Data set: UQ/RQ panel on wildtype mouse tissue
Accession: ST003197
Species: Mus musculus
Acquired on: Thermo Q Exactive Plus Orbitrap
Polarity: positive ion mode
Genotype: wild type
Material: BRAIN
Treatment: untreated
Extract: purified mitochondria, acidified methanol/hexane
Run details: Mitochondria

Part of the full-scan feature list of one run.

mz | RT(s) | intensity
907.519 | 611 | 8.4e4
942.480 | 611 | 6.6e4
893.455 | 611 | 5.9e4
892.648 | 611 | 4.0e4
910.545 | 611 | 9.3e4
923.494 | 611 | 4.2e4
848.467 | 611 | 4.9e4
690.506 | 612 | 1.1e5
800.537 | 612 | 4.7e4
863.531 | 612 | 4.6e4
803.451 | 612 | 5.8e4
893.468 | 612 | 5.6e4
863.520 | 612 | 4.8e4
875.487 | 612 | 9.9e4
914.472 | 613 | 5.2e4
744.566 | 613 | 8.4e4
773.602 | 613 | 6.6e4
856.507 | 613 | 4.8e4
851.495 | 613 | 4.1e4
857.515 | 613 | 4.3e4
794.566 | 613 | 9.7e4
844.539 | 613 | 4.0e4
831.568 | 614 | 4.9e4
897.481 | 614 | 4.6e4
829.549 | 614 | 4.4e4
816.704 | 614 | 1.4e5
799.539 | 614 | 7.2e4
745.577 | 614 | 4.9e4
849.454 | 614 | 4.2e4
773.596 | 614 | 8.6e4
907.505 | 615 | 7.1e4
691.511 | 615 | 4.5e4
852.504 | 615 | 4.1e4
721.573 | 615 | 7.7e4
943.482 | 615 | 4.2e4
851.491 | 615 | 4.2e4
772.579 | 615 | 1.6e5
773.596 | 615 | 7.6e4
856.515 | 615 | 6.0e4
848.464 | 615 | 5.0e4
940.467 | 615 | 4.3e4
760.294 | 615 | 1.3e5
794.569 | 615 | 9.9e4
923.494 | 615 | 4.4e4
816.697 | 616 | 1.5e5
634.527 | 616 | 5.6e4
760.875 | 616 | 1.5e5
734.842 | 616 | 6.7e4
773.580 | 616 | 6.6e4
911.562 | 616 | 6.5e4
850.465 | 616 | 6.3e4
928.590 | 616 | 4.4e4
795.573 | 616 | 4.2e4
857.514 | 616 | 4.6e4
719.566 | 616 | 5.2e4
878.557 | 616 | 6.6e4
820.593 | 617 | 1.3e5
889.588 | 617 | 8.7e4
850.492 | 617 | 6.0e4
913.449 | 617 | 4.4e4
889.585 | 617 | 7.9e4
828.557 | 617 | 7.3e4
816.697 | 617 | 1.3e5
814.542 | 617 | 1.1e5
760.810 | 617 | 9.3e4
898.485 | 617 | 4.5e4
816.707 | 618 | 1.3e5
802.450 | 618 | 5.7e4
910.551 | 618 | 7.2e4
856.506 | 618 | 6.3e4
800.530 | 618 | 5.7e4
851.493 | 618 | 4.4e4
818.579 | 618 | 6.4e4
863.521 | 618 | 5.1e4
718.554 | 618 | 1.3e5
721.568 | 618 | 8.2e4
893.467 | 619 | 6.8e4
943.477 | 619 | 4.1e4
761.359 | 619 | 5.7e4
850.472 | 619 | 5.5e4
734.353 | 619 | 5.2e4
815.558 | 619 | 4.5e4
863.537 | 619 | 4.6e4
844.554 | 619 | 5.4e4
891.455 | 619 | 8.0e4
829.573 | 620 | 5.0e4
893.454 | 620 | 6.5e4
831.568 | 620 | 5.3e4
863.524 | 620 | 4.6e4
760.874 | 620 | 1.3e5
773.579 | 620 | 6.9e4
901.540 | 620 | 5.2e4
821.588 | 620 | 7.5e4
705.563 | 620 | 6.5e4
760.809 | 621 | 9.9e4
852.500 | 621 | 4.5e4
795.578 | 621 | 4.4e4
630.546 | 621 | 4.6e4
844.536 | 621 | 4.6e4
721.578 | 621 | 8.1e4
818.560 | 621 | 7.2e4
758.221 | 621 | 6.8e4
800.541 | 621 | 5.6e4
803.449 | 621 | 4.8e4
816.708 | 621 | 1.3e5
893.465 | 621 | 5.4e4
721.571 | 621 | 7.7e4
745.576 | 621 | 5.5e4
802.572 | 622 | 7.0e4
886.554 | 622 | 1.5e5
830.583 | 622 | 9.1e4
892.459 | 622 | 7.7e4
816.697 | 622 | 1.3e5
857.513 | 622 | 4.5e4
795.572 | 622 | 4.4e4
828.543 | 622 | 6.9e4
856.508 | 622 | 5.1e4
928.585 | 622 | 4.6e4
896.479 | 622 | 4.4e4
799.548 | 623 | 6.2e4
831.582 | 623 | 4.9e4
758.221 | 623 | 7.2e4
719.563 | 623 | 5.6e4
816.709 | 623 | 1.3e5
773.577 | 623 | 7.4e4
822.588 | 623 | 4.5e4
842.579 | 623 | 1.1e5
721.578 | 623 | 7.5e4
829.547 | 624 | 4.8e4
734.780 | 624 | 4.5e4
893.453 | 624 | 7.2e4
805.572 | 624 | 1.0e5
655.561 | 624 | 8.0e4
814.669 | 625 | 1.6e5
721.565 | 625 | 7.6e4
911.561 | 625 | 5.9e4
863.524 | 625 | 5.4e4
862.532 | 625 | 7.8e4
890.617 | 625 | 4.3e4
802.449 | 625 | 7.1e4
894.468 | 625 | 5.8e4
734.842 | 625 | 5.9e4
798.554 | 625 | 1.3e5
760.875 | 625 | 1.2e5
760.810 | 625 | 8.3e4
824.460 | 625 | 4.2e4
829.564 | 625 | 4.1e4
818.566 | 625 | 6.8e4
928.586 | 626 | 4.8e4
861.517 | 626 | 9.6e4
893.467 | 626 | 6.0e4
866.465 | 626 | 4.7e4
879.559 | 626 | 4.3e4
878.568 | 626 | 1.1e5
893.452 | 626 | 6.6e4
799.539 | 626 | 6.6e4
852.500 | 626 | 4.4e4
892.470 | 626 | 6.4e4
901.541 | 626 | 4.5e4
890.463 | 626 | 1.5e5
851.491 | 626 | 4.6e4
913.455 | 626 | 4.3e4
890.616 | 627 | 4.9e4
822.593 | 627 | 5.1e4
802.427 | 627 | 5.7e4
907.503 | 627 | 7.2e4
799.534 | 627 | 5.5e4
761.819 | 628 | 4.2e4
830.559 | 628 | 7.2e4
856.502 | 628 | 6.7e4
844.538 | 628 | 5.8e4
816.696 | 628 | 1.3e5
892.466 | 628 | 6.4e4
863.534 | 628 | 6.3e4
892.456 | 628 | 7.2e4
848.464 | 628 | 4.7e4
911.568 | 628 | 5.2e4
863.525 | 629 | 5.6e4
800.542 | 629 | 5.4e4
844.534 | 629 | 5.0e4
805.577 | 629 | 9.3e4
816.710 | 629 | 1.2e5
818.568 | 629 | 6.3e4
798.550 | 629 | 1.3e5
901.538 | 629 | 5.0e4
802.574 | 629 | 6.9e4
942.480 | 629 | 5.8e4
822.600 | 629 | 5.4e4
913.452 | 630 | 4.2e4
798.544 | 630 | 1.5e5
891.453 | 630 | 8.7e4
760.874 | 630 | 1.3e5
818.576 | 630 | 6.5e4
848.443 | 630 | 5.2e4
734.780 | 630 | 4.7e4
822.584 | 630 | 4.4e4
851.486 | 630 | 4.4e4
821.598 | 630 | 5.8e4
890.611 | 630 | 4.1e4
879.564 | 631 | 4.4e4
758.229 | 631 | 5.8e4
879.581 | 631 | 5.6e4
802.446 | 631 | 4.9e4
907.504 | 631 | 6.6e4
816.558 | 631 | 7.7e4
893.468 | 631 | 5.2e4
802.427 | 632 | 6.1e4
799.551 | 632 | 7.4e4
879.563 | 632 | 4.8e4
734.842 | 632 | 5.9e4
863.537 | 632 | 4.4e4
761.818 | 632 | 4.4e4
821.590 | 633 | 6.8e4
928.585 | 633 | 4.4e4
828.544 | 633 | 7.6e4
758.227 | 633 | 7.0e4
889.585 | 633 | 9.8e4
911.561 | 633 | 5.2e4
844.539 | 633 | 5.1e4
798.540 | 633 | 1.5e5
901.547 | 633 | 4.6e4
801.551 | 634 | 4.2e4
856.502 | 634 | 7.3e4
892.472 | 635 | 6.7e4
817.702 | 635 | 5.9e4
761.358 | 635 | 5.1e4
795.571 | 635 | 4.6e4
814.696 | 635 | 1.5e5
816.710 | 635 | 1.2e5
850.550 | 635 | 4.8e4
908.524 | 635 | 4.5e4
892.465 | 635 | 6.1e4
848.463 | 635 | 4.3e4
822.593 | 635 | 6.8e4
758.219 | 635 | 6.3e4
719.570 | 635 | 6.2e4
883.518 | 635 | 8.0e4
799.538 | 635 | 5.9e4
901.537 | 635 | 5.1e4
760.874 | 636 | 1.1e5
830.583 | 636 | 1.0e5
818.582 | 636 | 6.7e4
734.842 | 636 | 5.7e4
844.536 | 636 | 4.1e4
862.534 | 636 | 8.3e4
868.580 | 636 | 4.8e4
908.532 | 637 | 4.4e4
928.583 | 637 | 4.6e4
800.535 | 637 | 6.9e4
816.696 | 637 | 1.3e5
773.535 | 637 | 1.2e5
892.473 | 637 | 6.5e4
822.597 | 637 | 6.4e4
911.565 | 637 | 5.7e4
745.573 | 637 | 5.1e4
718.563 | 637 | 1.2e5
755.572 | 638 | 9.6e4
760.809 | 638 | 9.0e4
850.478 | 638 | 5.8e4
814.669 | 638 | 1.6e5
828.568 | 638 | 6.3e4
816.710 | 638 | 1.4e5
907.512 | 638 | 6.4e4
892.458 | 638 | 5.9e4
819.581 | 638 | 4.4e4
908.528 | 638 | 5.1e4
848.447 | 638 | 4.9e4
818.566 | 639 | 7.4e4
744.569 | 639 | 1.2e5
851.480 | 639 | 4.6e4
773.535 | 639 | 1.2e5
862.534 | 639 | 8.4e4
798.542 | 639 | 1.4e5
800.535 | 640 | 7.9e4
852.504 | 640 | 4.4e4
907.504 | 640 | 6.6e4
911.554 | 640 | 6.1e4
892.458 | 640 | 6.5e4
816.696 | 640 | 1.3e5
928.586 | 640 | 4.7e4
814.542 | 640 | 1.0e5
822.594 | 640 | 5.9e4
818.566 | 641 | 7.6e4
852.492 | 641 | 4.2e4
830.583 | 641 | 7.9e4
821.590 | 641 | 6.9e4
854.573 | 641 | 4.8e4
816.711 | 641 | 1.1e5
901.541 | 641 | 4.9e4
760.874 | 641 | 1.1e5
816.696 | 642 | 1.3e5
795.573 | 642 | 4.3e4
656.565 | 642 | 4.2e4
795.582 | 642 | 4.6e4
856.507 | 642 | 4.5e4
721.570 | 643 | 8.6e4
816.710 | 643 | 1.2e5
799.540 | 643 | 7.3e4
868.578 | 643 | 4.7e4
907.506 | 643 | 6.0e4
850.479 | 643 | 7.7e4
863.537 | 643 | 4.3e4
828.543 | 643 | 6.9e4
802.572 | 643 | 6.3e4
892.459 | 643 | 6.2e4
844.540 | 643 | 5.4e4
760.874 | 644 | 1.1e5
830.559 | 644 | 6.0e4
879.578 | 644 | 1.1e5
856.498 | 644 | 7.0e4
824.457 | 645 | 4.3e4
862.531 | 645 | 7.8e4
816.697 | 645 | 1.4e5
868.579 | 645 | 4.3e4
907.526 | 645 | 4.2e4
892.472 | 645 | 6.6e4
851.486 | 646 | 4.5e4
901.543 | 646 | 5.5e4
892.459 | 646 | 6.2e4
854.590 | 646 | 4.7e4
907.509 | 646 | 6.4e4
718.565 | 646 | 1.2e5
760.874 | 646 | 1.1e5
758.225 | 646 | 8.2e4
674.513 | 646 | 1.2e5
821.591 | 646 | 6.1e4
891.452 | 647 | 9.2e4
822.589 | 647 | 5.1e4
851.463 | 647 | 4.9e4
761.358 | 647 | 4.1e4
744.560 | 647 | 1.3e5
911.556 | 647 | 6.1e4
750.263 | 647 | 4.9e4
931.496 | 647 | 4.3e4
798.542 | 647 | 1.5e5
819.578 | 647 | 4.2e4
830.559 | 647 | 5.7e4
857.509 | 647 | 4.1e4
610.526 | 647 | 9.3e4
892.473 | 647 | 6.7e4
801.553 | 648 | 5.0e4
844.552 | 648 | 5.0e4
719.569 | 648 | 5.8e4
913.451 | 648 | 4.2e4
907.509 | 648 | 5.4e4
721.567 | 649 | 8.8e4
816.711 | 649 | 1.2e5
850.479 | 649 | 7.9e4
799.541 | 649 | 6.3e4
675.514 | 649 | 5.1e4
907.525 | 649 | 4.7e4
761.358 | 649 | 4.3e4
718.562 | 649 | 1.1e5
822.591 | 649 | 5.4e4
863.542 | 649 | 4.2e4
828.567 | 650 | 6.0e4
819.582 | 650 | 5.0e4
831.555 | 650 | 4.2e4
721.571 | 650 | 8.6e4
892.472 | 650 | 6.7e4
850.452 | 650 | 8.7e4
750.824 | 650 | 5.0e4
607.510 | 650 | 4.5e4
830.581 | 650 | 8.7e4
800.543 | 650 | 6.5e4
821.597 | 651 | 5.6e4
908.524 | 651 | 5.6e4
719.562 | 651 | 5.0e4
851.483 | 651 | 4.9e4
822.580 | 651 | 4.8e4
816.710 | 651 | 1.2e5
802.572 | 651 | 7.3e4
856.491 | 651 | 6.0e4
868.585 | 651 | 5.1e4
901.533 | 651 | 4.5e4
852.494 | 651 | 4.2e4
718.568 | 651 | 1.1e5
800.534 | 651 | 5.9e4
854.586 | 651 | 5.5e4
613.518 | 652 | 4.7e4
819.585 | 652 | 5.2e4
856.498 | 652 | 5.9e4
814.694 | 653 | 1.6e5
889.584 | 653 | 9.6e4
868.578 | 653 | 4.0e4
719.569 | 653 | 5.9e4
855.573 | 653 | 4.1e4
761.358 | 653 | 4.6e4
862.525 | 653 | 8.6e4
607.505 | 654 | 5.1e4
718.563 | 654 | 9.8e4
824.460 | 654 | 4.3e4
910.549 | 654 | 8.8e4
854.588 | 654 | 5.8e4
939.467 | 654 | 4.5e4
868.594 | 654 | 4.7e4
943.472 | 654 | 5.0e4
913.453 | 654 | 4.2e4
821.585 | 654 | 6.8e4
884.540 | 655 | 1.4e5
